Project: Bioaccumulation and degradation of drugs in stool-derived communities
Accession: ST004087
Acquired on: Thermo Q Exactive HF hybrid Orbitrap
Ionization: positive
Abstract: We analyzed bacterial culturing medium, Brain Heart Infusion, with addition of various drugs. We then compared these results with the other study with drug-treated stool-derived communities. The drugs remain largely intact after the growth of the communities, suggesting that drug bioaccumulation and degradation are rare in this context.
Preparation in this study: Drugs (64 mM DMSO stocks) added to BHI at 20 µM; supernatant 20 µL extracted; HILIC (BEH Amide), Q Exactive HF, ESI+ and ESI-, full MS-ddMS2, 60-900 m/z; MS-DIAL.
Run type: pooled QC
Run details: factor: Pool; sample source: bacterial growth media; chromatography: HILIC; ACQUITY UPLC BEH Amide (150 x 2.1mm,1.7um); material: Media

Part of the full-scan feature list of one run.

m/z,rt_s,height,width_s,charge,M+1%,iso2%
130.0501,159,1.5e6,6,-,-,-
391.2307,159,1.3e6,2,-,-,-
559.3210,159,1.1e6,2,-,-,-
310.1675,159,9.1e5,5,-,-,-
254.1865,159,8.2e5,2,-,-,-
852.4975,159,7.5e5,2,-,-,-
104.5818,159,6.7e5,2,-,-,-
300.1667,159,6.4e5,2,-,-,-
114.0665,159,5.4e5,9,-,-,-
435.2456,159,4.7e5,4,-,-,-
435.2717,159,3.6e5,4,-,-,-
269.1244,159,3.5e5,8,-,-,-
61.0402,159,3.4e5,6,-,-,-
331.1978,160,4.0e6,2,1,16,-
343.1978,160,2.4e6,12,-,-,-
619.3280,160,2.1e6,4,1,39,-
133.0740,160,1.9e6,2,-,-,-
264.1015,160,1.8e6,2,-,-,-
528.2658,160,1.6e6,2,-,-,-
91.0524,160,1.3e6,2,-,-,-
350.1382,160,1.1e6,2,-,-,-
400.2191,160,1.0e6,6,-,-,-
374.1383,160,1.0e6,2,-,-,-
350.1748,160,7.3e5,2,-,-,-
773.4308,160,5.5e5,2,-,-,-
677.3604,160,5.5e5,3,-,-,-
547.2521,160,5.2e5,2,-,-,-
363.1969,160,3.9e5,2,-,-,-
315.1557,160,3.6e5,5,-,-,-
308.1608,160,3.6e5,2,-,-,-
61.7817,160,3.3e5,4,-,-,-
421.2295,160,3.3e5,3,-,-,-
575.2828,160,4.8e6,4,1,34,-
198.0874,160,4.2e6,2,-,-,-
359.2655,160,4.1e6,3,1,18,-
527.2466,160,2.7e6,2,1,21,-
279.1012,160,2.4e6,2,-,-,-
281.1134,160,2.3e6,3,1,15,-
277.1397,160,1.8e6,5,-,-,-
465.2826,160,1.7e6,3,1,27,-
